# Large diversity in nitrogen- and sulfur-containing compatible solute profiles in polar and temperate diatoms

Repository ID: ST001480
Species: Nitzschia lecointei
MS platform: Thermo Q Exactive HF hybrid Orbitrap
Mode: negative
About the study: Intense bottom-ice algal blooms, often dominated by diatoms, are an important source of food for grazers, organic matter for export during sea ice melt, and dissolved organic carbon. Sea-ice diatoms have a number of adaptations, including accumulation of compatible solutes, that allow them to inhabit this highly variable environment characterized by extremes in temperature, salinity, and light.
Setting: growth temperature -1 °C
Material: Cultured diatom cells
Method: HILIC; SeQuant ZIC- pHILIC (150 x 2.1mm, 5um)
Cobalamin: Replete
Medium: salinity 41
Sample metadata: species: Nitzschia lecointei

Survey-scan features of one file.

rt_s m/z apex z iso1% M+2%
898 117.928 1.3e5 - - -
898 238.949 1.2e5 - - -
898 133.013 8.4e4 - - -
899 87.019 1.4e5 - - -
899 112.998 1.3e5 - - -
899 134.071 1.1e5 - - -
899 161.082 7.8e4 - - -
900 150.030 8.8e4 - - -
901 114.935 1.7e5 - - -
901 188.954 1.2e5 - - -
902 61.009 1.5e5 - - -
902 60.973 1.4e5 - - -
902 84.008 1.2e5 - - -
903 60.869 4.8e5 - - -
903 114.055 1.7e5 - - -
904 237.125 1.2e5 - - -
904 134.981 1.0e5 - - -
905 61.002 5.4e5 - - -
905 146.035 1.8e5 - - -
907 88.003 1.8e5 - - -
908 60.947 3.7e5 - - -
908 60.957 2.4e5 - - -
908 214.081 2.2e5 - - -
908 60.975 1.3e5 - - -
909 146.072 2.3e5 - - -
909 161.082 1.4e5 - - -
909 120.056 6.6e5 - - -
909 227.445 2.2e5 - - -
909 60.978 1.8e5 - - -
909 89.013 1.6e5 - - -
909 116.024 1.5e5 - - -
909 166.062 1.5e5 - - -
909 140.046 1.3e5 - - -
909 152.046 1.1e5 - - -
910 61.027 2.8e5 - - -
910 61.004 2.6e5 - - -
910 84.008 1.3e5 - - -
911 206.952 9.9e4 - - -
912 206.163 8.9e4 - - -
913 339.904 7.7e4 - - -
914 152.917 2.1e5 - - -
914 61.998 2.0e5 - - -
915 92.049 2.2e5 - - -
916 61.010 1.4e5 - - -
917 121.051 5.5e5 - - -
919 61.002 3.4e5 - - -
921 117.928 1.4e5 - - -
922 115.075 1.5e5 - - -
922 100.039 1.3e5 - - -
923 143.107 1.4e5 - - -
923 87.044 9.7e4 - - -
924 93.008 5.8e5 - - -
924 144.056 4.6e5 - - -
924 198.078 3.9e5 - - -
924 89.013 3.4e5 - - -
924 61.027 3.0e5 - - -
924 216.089 2.8e5 - - -
924 156.056 1.8e5 - - -
924 114.935 1.4e5 - - -
924 135.067 1.2e5 - - -
924 151.062 1.2e5 - - -
925 101.060 1.4e5 - - -
925 138.030 9.9e4 - - -
926 64.000 1.3e5 - - -
926 84.019 1.1e5 - - -
926 193.073 1.9e5 - - -
926 203.094 1.4e5 - - -
926 204.089 1.3e5 - - -
926 190.974 1.3e5 - - -
926 200.094 1.2e5 - - -
926 110.024 1.2e5 - - -
926 206.952 1.1e5 - - -
927 61.005 2.3e5 - - -
927 227.443 2.2e5 - - -
927 237.125 1.5e5 - - -
927 73.028 1.4e5 - - -
927 127.050 1.4e5 - - -
928 61.004 4.0e5 - - -
928 91.021 1.6e5 - - -
928 108.039 1.5e5 - - -
928 188.057 1.4e5 - - -
928 157.011 1.0e5 - - -
929 122.035 6.4e5 - - -
929 108.019 6.1e5 - - -
929 94.004 1.9e5 - - -
929 283.637 8.6e4 - - -
930 61.001 6.7e5 - - -
930 134.981 1.1e5 - - -
931 61.017 5.4e5 - - -
931 135.944 3.2e5 - - -
931 139.050 1.3e5 - - -
933 60.869 5.2e5 - - -
934 171.012 1.3e5 - - -
934 87.044 9.3e4 - - -
934 117.928 7.8e4 - - -
935 121.029 2.6e5 - - -
936 165.019 5.5e5 - - -
936 105.935 8.0e4 - - -
937 138.030 1.7e5 - - -
937 133.059 1.6e5 - - -
937 60.974 1.3e5 - - -
938 237.125 1.3e5 - - -
939 60.869 6.8e5 - - -
939 114.935 1.4e5 - - -
940 110.035 7.0e5 - - -
940 123.055 6.7e5 - - -
940 93.008 6.4e5 - - -
940 124.051 6.4e5 - - -
940 90.009 6.2e5 - - -
940 186.078 6.1e5 - - -
940 111.055 5.6e5 - - -
940 162.067 5.6e5 - - -
940 189.078 5.5e5 - - -
940 149.046 5.4e5 - - -
940 116.024 5.0e5 - - -
940 97.040 4.8e5 - - -
940 138.066 4.5e5 - - -
940 121.040 4.5e5 - - -
940 125.035 4.4e5 - - -
940 187.062 4.3e5 - - -
940 202.073 4.2e5 - - -
940 177.078 4.1e5 - - -
940 69.008 4.1e5 - - -
940 172.062 4.1e5 - - -
940 160.051 4.0e5 - - -
940 99.019 3.9e5 - - -
940 119.024 3.8e5 - - -
940 96.056 3.6e5 - - -
940 111.019 3.5e5 - - -
940 137.035 3.5e5 - - -
940 146.072 3.4e5 - - -
940 166.061 3.4e5 - - -
940 135.055 3.3e5 - - -
940 146.035 3.3e5 - - -
940 173.046 3.3e5 - - -
940 133.040 3.1e5 - - -
940 184.062 3.1e5 - - -
940 67.029 2.7e5 - - -
940 113.035 2.7e5 - - -
940 108.056 2.6e5 - - -
940 164.046 2.6e5 - - -
940 160.062 2.6e5 - - -
940 161.083 2.5e5 - - -
940 201.078 2.5e5 - - -
940 98.035 2.5e5 - - -
940 190.073 2.5e5 - - -
940 120.019 2.5e5 - - -
940 210.078 2.5e5 - - -
940 228.089 2.4e5 - - -
940 225.089 2.4e5 - - -
940 94.004 2.4e5 - - -
940 150.030 2.4e5 - - -
940 174.067 2.3e5 - - -
940 200.094 2.3e5 - - -
940 134.071 2.2e5 - - -
940 94.029 2.2e5 - - -
940 152.046 2.1e5 - - -
940 178.062 2.1e5 - - -
940 140.046 2.0e5 - - -
940 112.039 2.0e5 - - -
940 205.073 1.9e5 - - -
940 191.093 1.8e5 - - -
940 127.050 1.8e5 - - -
940 164.082 1.7e5 - - -
940 135.030 1.7e5 - - -
940 119.060 1.6e5 - - -
940 100.039 1.4e5 - - -
940 191.057 1.4e5 - - -
940 123.901 1.1e5 - - -
942 84.008 1.4e5 - - -
942 239.105 9.9e4 - - -
943 112.998 1.4e5 - - -
945 95.979 1.5e5 - - -
945 142.040 1.5e5 - - -
945 206.163 1.0e5 - - -
948 89.013 2.7e5 - - -
948 188.057 1.2e5 - - -
949 147.067 4.3e5 - - -
949 204.089 1.8e5 - - -
949 69.008 1.7e5 - - -
949 139.050 1.5e5 - - -
949 76.987 1.3e5 - - -
949 200.058 1.2e5 - - -
949 110.024 1.1e5 - - -
949 151.050 1.1e5 - - -
950 173.083 2.4e5 - - -
950 156.056 1.5e5 - - -
950 115.029 1.0e5 - - -
951 60.957 3.4e5 - - -
952 61.004 2.8e5 - - -
952 67.029 2.0e5 - - -
952 72.992 1.2e5 - - -
952 108.056 1.2e5 - - -
953 171.012 1.4e5 - - -
954 60.974 2.0e5 - - -
954 61.010 1.5e5 - - -
954 148.952 8.7e4 - - -
955 100.039 1.7e5 - - -
955 249.970 1.5e5 - - -
956 166.054 1.6e5 - - -
957 61.027 3.1e5 - - -
957 73.028 1.5e5 - - -
957 88.003 1.4e5 - - -
957 166.062 1.4e5 - - -
958 213.074 2.3e5 - - -
958 176.932 1.2e5 - - -
958 127.050 9.2e4 - - -
959 112.985 8.7e4 - - -
960 60.979 2.2e5 - - -
960 61.006 1.5e5 - - -
961 61.115 6.4e5 - - -
962 61.017 4.3e5 - - -
962 60.947 3.6e5 - - -
962 61.036 3.3e5 - - -
962 61.010 1.4e5 - - -
962 87.019 1.3e5 - - -
962 101.060 1.0e5 - - -
962 85.028 1.0e5 - - -
965 152.917 1.2e5 - - -
966 131.082 2.2e5 - - -
967 143.107 1.5e5 - - -
967 89.023 9.5e4 - - -
968 61.027 3.0e5 - - -
969 115.039 1.8e5 - - -
971 60.980 1.8e5 - - -
971 111.019 1.4e5 - - -
971 114.935 1.4e5 - - -
971 206.163 1.1e5 - - -
972 90.009 3.5e5 - - -
972 96.056 1.4e5 - - -
972 72.008 1.3e5 - - -
972 89.013 8.2e4 - - -
973 135.944 4.1e5 - - -
973 227.447 2.2e5 - - -
973 108.056 1.2e5 - - -
973 112.985 1.0e5 - - -
973 213.087 9.9e4 - - -
974 150.030 1.4e5 - - -
974 72.992 1.2e5 - - -
974 69.008 1.2e5 - - -
974 259.023 1.2e5 - - -
976 61.017 2.4e5 - - -
976 88.003 1.2e5 - - -
976 133.059 7.7e4 - - -
977 237.125 1.3e5 - - -
977 120.019 1.0e5 - - -
978 203.093 1.3e5 - - -
978 123.901 1.2e5 - - -
979 115.075 1.3e5 - - -
979 228.070 8.3e4 - - -
980 214.082 1.9e5 - - -
980 216.089 1.1e5 - - -
982 101.060 1.0e5 - - -
983 152.046 1.3e5 - - -
984 60.972 1.3e5 - - -
984 108.056 1.1e5 - - -
984 160.062 8.4e4 - - -
985 61.027 1.7e5 - - -
985 84.008 1.5e5 - - -
985 115.003 9.3e4 - - -
986 61.011 1.9e5 - - -
986 112.998 1.3e5 - - -
986 138.019 1.2e5 - - -
987 150.030 1.0e5 - - -
988 143.107 1.2e5 - - -
989 157.012 1.2e5 - - -
990 165.078 1.3e5 - - -
990 191.019 1.1e5 - - -
990 94.029 9.2e4 - - -
991 65.013 6.5e5 - - -
991 61.115 6.1e5 - - -
991 122.035 4.3e5 - - -
991 66.009 4.0e5 - - -
991 65.997 3.5e5 - - -
991 134.071 1.4e5 - - -
991 113.035 1.3e5 - - -
991 135.056 1.2e5 - - -
991 191.057 1.2e5 - - -
992 110.043 1.1e5 - - -
992 146.035 9.5e4 - - -
993 227.444 2.2e5 - - -
993 73.028 1.4e5 - - -
994 171.012 1.2e5 - - -
994 156.056 9.3e4 - - -
997 141.018 1.1e5 - - -
999 72.992 1.1e5 - - -
999 87.044 9.0e4 - - -
1000 337.907 1.7e5 - - -
1001 172.062 1.2e5 - - -
1002 125.035 1.8e5 - - -
1002 99.008 1.1e5 - - -
1002 61.115 4.5e5 - - -
1002 111.019 1.4e5 - - -
1003 60.979 1.9e5 - - -
1003 188.954 1.4e5 - - -
1006 61.115 5.8e5 - - -
1006 60.869 5.7e5 - - -
1007 131.082 1.4e5 - - -
1007 157.012 1.1e5 - - -
1008 61.027 2.7e5 - - -
1008 73.028 1.3e5 - - -
1008 110.024 1.1e5 - - -
1009 237.125 1.0e5 - - -
1010 95.979 1.2e5 - - -
1011 206.163 1.2e5 - - -
1013 60.967 6.7e5 - - -
1013 61.017 4.2e5 - - -
1013 61.017 3.3e5 - - -
1013 180.958 2.5e5 - - -
1013 115.075 1.4e5 - - -
1013 100.003 9.8e4 - - -
1014 60.974 1.6e5 - - -
1015 61.027 2.9e5 - - -
1016 61.004 3.0e5 - - -
1016 60.979 2.6e5 - - -
1017 61.017 4.0e5 - - -
1017 173.083 2.0e5 - - -
1017 96.969 1.9e5 - - -
1017 91.021 1.4e5 - - -
1017 99.008 9.9e4 - - -
1017 60.967 6.1e5 - - -
1017 72.008 1.5e5 - - -
1018 147.067 4.3e5 - - -
1018 216.089 2.3e5 - - -
1018 135.055 1.9e5 - - -
1018 139.050 1.6e5 - - -
1018 84.019 1.5e5 - - -
1018 135.030 1.5e5 - - -
1018 94.029 1.5e5 - - -
1018 100.039 1.2e5 - - -
1019 84.008 1.8e5 - - -
1019 112.998 1.3e5 - - -
1020 133.984 1.5e5 - - -
1021 107.043 6.9e5 - - -
1021 133.051 6.3e5 - - -
1021 90.009 6.0e5 - - -
1021 162.067 5.9e5 - - -
1021 110.035 5.6e5 - - -
1021 159.067 5.6e5 - - -
1021 124.051 5.5e5 - - -
1021 121.040 5.3e5 - - -
1021 177.078 4.6e5 - - -
1021 149.046 4.4e5 - - -
1021 97.040 4.2e5 - - -
1021 161.045 4.0e5 - - -
1021 138.066 4.0e5 - - -
1021 160.051 3.9e5 - - -
1021 144.056 3.9e5 - - -
1021 133.040 3.6e5 - - -
1021 202.073 3.6e5 - - -
1021 173.046 3.5e5 - - -
1021 172.062 3.4e5 - - -
1021 137.035 3.4e5 - - -
1021 187.062 3.0e5 - - -
1021 190.073 3.0e5 - - -
1021 152.046 3.0e5 - - -
1021 164.046 2.8e5 - - -
1021 108.056 2.6e5 - - -
1021 67.029 2.6e5 - - -
1021 89.013 2.5e5 - - -
1021 203.094 2.4e5 - - -
1021 146.035 2.3e5 - - -
1021 210.078 2.3e5 - - -
1021 96.056 2.3e5 - - -
1021 184.062 2.3e5 - - -
1021 138.030 2.3e5 - - -
1021 166.061 2.3e5 - - -
1021 227.448 2.2e5 - - -
1021 174.067 2.1e5 - - -
1021 150.030 2.1e5 - - -
1021 133.059 2.0e5 - - -
1021 161.083 2.0e5 - - -
1021 164.082 1.9e5 - - -
1021 165.078 1.7e5 - - -
1021 228.089 1.7e5 - - -
1021 119.060 1.7e5 - - -
1021 160.062 1.5e5 - - -
1021 200.094 1.5e5 - - -
1021 188.057 1.4e5 - - -
1021 94.004 1.3e5 - - -
1021 112.039 1.2e5 - - -
1022 60.869 4.4e5 - - -
1022 87.019 1.3e5 - - -
1023 185.083 1.4e5 - - -
1024 61.115 6.2e5 - - -
1025 60.980 3.1e5 - - -
1025 127.050 1.5e5 - - -
1026 171.012 1.5e5 - - -
1026 101.060 1.4e5 - - -
1026 237.125 1.3e5 - - -
1026 95.979 1.2e5 - - -
1028 73.028 1.3e5 - - -
1029 166.054 1.7e5 - - -
1029 234.923 1.0e5 - - -
1030 61.027 2.8e5 - - -
1030 61.005 2.3e5 - - -
1030 115.039 1.7e5 - - -
1030 143.107 1.1e5 - - -
1031 60.974 1.5e5 - - -
1032 98.955 1.4e5 - - -
